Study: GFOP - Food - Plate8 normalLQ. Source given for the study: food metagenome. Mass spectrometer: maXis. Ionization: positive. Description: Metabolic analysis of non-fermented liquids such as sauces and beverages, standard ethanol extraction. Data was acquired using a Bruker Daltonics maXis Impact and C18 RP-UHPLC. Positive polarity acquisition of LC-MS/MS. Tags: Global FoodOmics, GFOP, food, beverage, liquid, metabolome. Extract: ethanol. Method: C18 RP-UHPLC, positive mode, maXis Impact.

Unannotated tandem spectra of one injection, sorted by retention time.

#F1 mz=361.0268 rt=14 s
Product m/z;height
127.038;28
143.018;56
145.048;22
153.040;23
161.030;58
162.044;34
173.030;42
174.043;33
183.050;89
185.029;44
192.055;71
203.042;100
215.040;21
227.039;25
245.050;88
263.062;42
264.075;39
273.082;26

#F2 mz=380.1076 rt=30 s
Product m/z;height
155.028;8
161.027;3
170.033;6
191.039;15
200.044;39
203.052;100
204.056;3
209.050;6

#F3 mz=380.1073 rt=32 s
Product m/z;height
155.028;9
161.029;5
170.035;5
191.039;10
200.044;33
203.052;100
204.055;4
209.051;3

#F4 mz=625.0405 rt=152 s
Product m/z;height
477.989;4
540.006;11
558.018;4
622.029;100
623.032;17

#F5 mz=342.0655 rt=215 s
Product m/z;height
105.033;32
106.036;4
150.981;5
160.992;17
174.002;4
179.002;38
192.012;4
197.013;60
198.011;5
212.983;9
215.022;100
217.021;4
233.027;5
235.999;12
238.040;7
257.042;7
319.049;6

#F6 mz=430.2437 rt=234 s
Product m/z;height
99.045;4
102.092;5
115.038;8
123.118;9
159.066;23
176.095;4
216.123;100
217.125;13
242.142;5
430.243;11

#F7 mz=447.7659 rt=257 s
Product m/z;height
89.060;59
133.086;100
144.079;39
177.111;36
218.109;31
425.223;38

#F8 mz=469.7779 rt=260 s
Product m/z;height
89.059;70
133.086;100
144.080;58
177.113;63
251.082;27

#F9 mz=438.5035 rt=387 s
Product m/z;height
214.254;6
438.505;100

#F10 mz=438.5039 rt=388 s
Product m/z;height
214.251;5
438.504;100

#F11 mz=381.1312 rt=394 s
Product m/z;height
203.057;4
381.132;100

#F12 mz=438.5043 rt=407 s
Product m/z;height
214.254;2
438.505;100

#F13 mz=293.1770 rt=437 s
Product m/z;height
98.977;16
158.190;31
186.221;100

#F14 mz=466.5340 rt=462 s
Product m/z;height
184.171;4
240.231;35
241.233;6
298.346;5
463.305;13
464.306;7
464.520;9
466.536;100

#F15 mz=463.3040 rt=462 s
Product m/z;height
240.232;100
463.304;82

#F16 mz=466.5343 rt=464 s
Product m/z;height
95.088;3
184.167;4
212.201;4
240.232;26
241.236;9
296.293;4
453.324;4
464.305;3
464.519;5
466.536;100

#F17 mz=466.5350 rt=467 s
Product m/z;height
89.060;2
133.088;3
184.169;2
212.200;2
240.233;23
241.238;5
268.267;2
283.175;3
296.295;3
298.347;3
453.326;2
464.515;5
466.536;100

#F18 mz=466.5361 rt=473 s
Product m/z;height
212.199;2
214.251;3
240.231;20
241.234;4
464.523;5
466.535;100

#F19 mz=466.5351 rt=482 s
Product m/z;height
184.167;1
214.252;2
240.230;13
241.235;4
242.284;2
298.345;2
324.325;1
453.320;2
464.519;6
466.534;100

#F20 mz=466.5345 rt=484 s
Product m/z;height
184.172;1
212.197;2
214.252;3
240.232;14
241.237;3
268.267;1
296.290;2
298.344;5
464.524;6
466.537;100

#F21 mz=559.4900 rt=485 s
Product m/z;height
198.863;5
236.166;7
324.287;6
324.327;100
325.331;30
557.437;6
559.484;13

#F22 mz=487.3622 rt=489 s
Product m/z;height
485.383;12
487.361;100

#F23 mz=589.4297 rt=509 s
Product m/z;height
558.018;16
587.451;9
587.550;4
589.430;100

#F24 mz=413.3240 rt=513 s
Product m/z;height
410.474;21
411.342;17
411.470;4
413.324;100

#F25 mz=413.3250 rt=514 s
Product m/z;height
242.283;3
410.472;9
411.349;13
411.474;8
413.325;100

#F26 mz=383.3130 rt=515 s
Product m/z;height
203.053;16
214.251;6
383.312;100

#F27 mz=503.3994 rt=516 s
Product m/z;height
102.090;3
203.053;12
212.200;7
240.233;100
241.238;16
268.265;8
500.394;4
501.375;21

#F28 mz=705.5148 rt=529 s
Product m/z;height
184.073;70
184.170;5
185.079;4
324.324;4
325.335;3
703.535;10
705.513;100

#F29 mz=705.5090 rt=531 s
Product m/z;height
184.073;58
184.170;4
185.075;3
324.324;7
703.537;12
705.514;100

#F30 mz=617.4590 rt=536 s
Product m/z;height
290.928;4
291.940;4
331.955;8
351.963;7
353.959;4
373.970;4
393.973;18
411.981;4
413.975;9
415.973;13
455.986;15
457.986;4
475.993;21
477.987;34
540.006;100
558.016;34
615.477;4
617.462;94

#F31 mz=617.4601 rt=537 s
Product m/z;height
125.990;3
289.938;4
331.953;8
351.960;5
373.965;4
393.968;17
413.977;12
415.973;11
455.988;14
457.983;5
475.994;19
477.990;23
494.000;3
540.005;81
541.010;4
558.016;29
615.481;3
617.460;100

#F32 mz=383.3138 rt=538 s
Product m/z;height
203.053;12
383.313;100

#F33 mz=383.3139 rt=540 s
Product m/z;height
203.052;8
214.250;3
383.313;100

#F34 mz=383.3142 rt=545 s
Product m/z;height
203.049;3
214.258;4
383.314;100

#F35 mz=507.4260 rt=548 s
Product m/z;height
240.231;100
241.236;35
340.393;28

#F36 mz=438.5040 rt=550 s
Product m/z;height
186.219;1
214.252;2
215.256;1
242.282;2
243.288;1
270.315;2
271.323;1
438.504;100

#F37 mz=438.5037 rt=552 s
Product m/z;height
214.253;3
215.256;1
242.282;1
270.319;2
271.320;1
438.504;100

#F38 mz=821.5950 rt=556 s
Product m/z;height
184.074;2
203.054;2
240.232;1
819.620;4
821.596;100

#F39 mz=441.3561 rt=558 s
Product m/z;height
438.505;39
439.508;19
441.355;100

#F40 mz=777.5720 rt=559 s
Product m/z;height
146.981;2
184.074;1
184.170;6
185.175;1
577.523;1
589.513;1
591.535;1
594.441;2
595.441;1
599.499;1
721.477;1
723.498;1
775.588;2
777.571;100

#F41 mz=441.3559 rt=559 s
Product m/z;height
214.253;1
270.317;1
438.505;23
439.507;10
441.356;100

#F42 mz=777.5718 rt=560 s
Product m/z;height
133.084;1
146.983;2
184.076;4
184.170;8
185.173;2
240.233;1
327.292;1
575.514;1
577.522;1
589.517;1
591.535;3
592.547;1
594.439;2
595.439;1
599.510;1
723.493;2
775.594;4
777.571;100

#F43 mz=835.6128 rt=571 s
Product m/z;height
133.088;1
184.071;4
207.998;1
240.233;1
283.997;1
651.531;1
652.535;1
653.549;1
782.562;1
833.640;2
835.612;100

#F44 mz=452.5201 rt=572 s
Product m/z;height
214.258;2
284.331;3
452.519;100

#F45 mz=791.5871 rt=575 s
Product m/z;height
184.073;8
185.076;2
339.293;1
603.535;5
604.537;3
605.539;1
788.527;1
788.618;1
789.610;1
791.587;100

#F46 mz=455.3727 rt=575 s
Product m/z;height
214.251;3
242.288;2
452.519;48
453.523;23
455.370;100

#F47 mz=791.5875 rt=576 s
Product m/z;height
184.073;10
185.076;1
263.235;1
603.535;8
604.537;3
605.535;1
787.764;1
788.274;1
788.524;1
788.614;1
789.611;1
791.586;100

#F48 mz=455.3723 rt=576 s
Product m/z;height
214.256;2
452.520;42
453.524;23
455.371;100

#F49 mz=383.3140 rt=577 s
Product m/z;height
203.055;5
383.314;100

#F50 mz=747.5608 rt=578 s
Product m/z;height
184.074;6
265.252;3
267.269;2
308.296;3
339.290;2
341.305;2
603.536;27
604.538;14
605.550;42
606.554;15
607.562;4
747.560;100

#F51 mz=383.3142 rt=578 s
Product m/z;height
382.404;3
382.444;11
383.314;100
383.437;6

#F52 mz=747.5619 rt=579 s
Product m/z;height
184.074;3
265.254;2
267.270;1
308.295;2
339.289;2
341.304;1
603.537;17
604.539;9
605.549;31
606.556;11
607.557;3
747.561;100

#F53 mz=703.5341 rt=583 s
Product m/z;height
184.073;4
324.325;1
339.292;2
364.267;1
701.568;1
703.534;100

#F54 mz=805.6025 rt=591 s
Product m/z;height
146.981;1
184.074;1
803.634;1
805.602;100

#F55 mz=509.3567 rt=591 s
Product m/z;height
184.073;4
203.056;5
340.397;4
341.403;3
368.404;2
505.335;4
509.356;100

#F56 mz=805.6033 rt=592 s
Product m/z;height
146.983;1
184.072;1
805.603;100

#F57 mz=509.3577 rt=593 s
Product m/z;height
203.054;9
212.237;4
340.393;9
345.186;3
368.409;5
509.357;100

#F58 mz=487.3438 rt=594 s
Product m/z;height
133.082;4
485.382;74
487.342;100

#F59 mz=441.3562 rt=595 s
Product m/z;height
203.051;4
214.252;2
270.314;2
438.504;48
439.506;23
441.356;100

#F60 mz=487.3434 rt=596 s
Product m/z;height
485.379;84
487.341;100

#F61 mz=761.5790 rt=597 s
Product m/z;height
184.073;90
185.076;5
761.577;100

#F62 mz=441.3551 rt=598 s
Product m/z;height
203.057;1
242.289;2
270.320;1
438.423;2
438.503;41
439.508;21
441.355;100

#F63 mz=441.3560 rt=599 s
Product m/z;height
203.049;1
438.505;38
439.383;2
439.507;24
441.355;100

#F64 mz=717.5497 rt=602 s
Product m/z;height
184.074;3
577.519;1
578.528;1
579.536;1
717.550;100

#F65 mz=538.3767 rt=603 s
Product m/z;height
89.060;3
203.052;7
282.270;2
289.165;3
536.614;7
538.377;100

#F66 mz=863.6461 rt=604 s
Product m/z;height
207.998;1
284.000;1
603.537;1
604.539;1
863.644;100

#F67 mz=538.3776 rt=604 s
Product m/z;height
203.053;10
282.282;3
289.160;3
377.218;2
399.805;2
489.809;2
536.610;10
538.377;100

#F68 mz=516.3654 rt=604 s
Product m/z;height
505.343;2
513.364;2
513.414;12
514.416;6
516.364;100

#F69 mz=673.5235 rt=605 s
Product m/z;height
117.091;1
575.505;1
670.478;1
670.699;1
670.971;1
671.469;1
673.523;100

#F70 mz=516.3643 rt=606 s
Product m/z;height
89.059;2
389.257;2
505.341;2
513.411;11
514.420;5
516.364;100

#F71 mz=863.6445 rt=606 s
Product m/z;height
207.998;1
603.535;1
863.644;100

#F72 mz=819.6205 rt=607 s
Product m/z;height
184.073;4
776.776;1
819.619;100

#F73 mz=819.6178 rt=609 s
Product m/z;height
184.072;3
819.618;100

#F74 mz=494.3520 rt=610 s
Product m/z;height
203.055;5
491.307;5
491.544;5
492.553;59
494.352;100
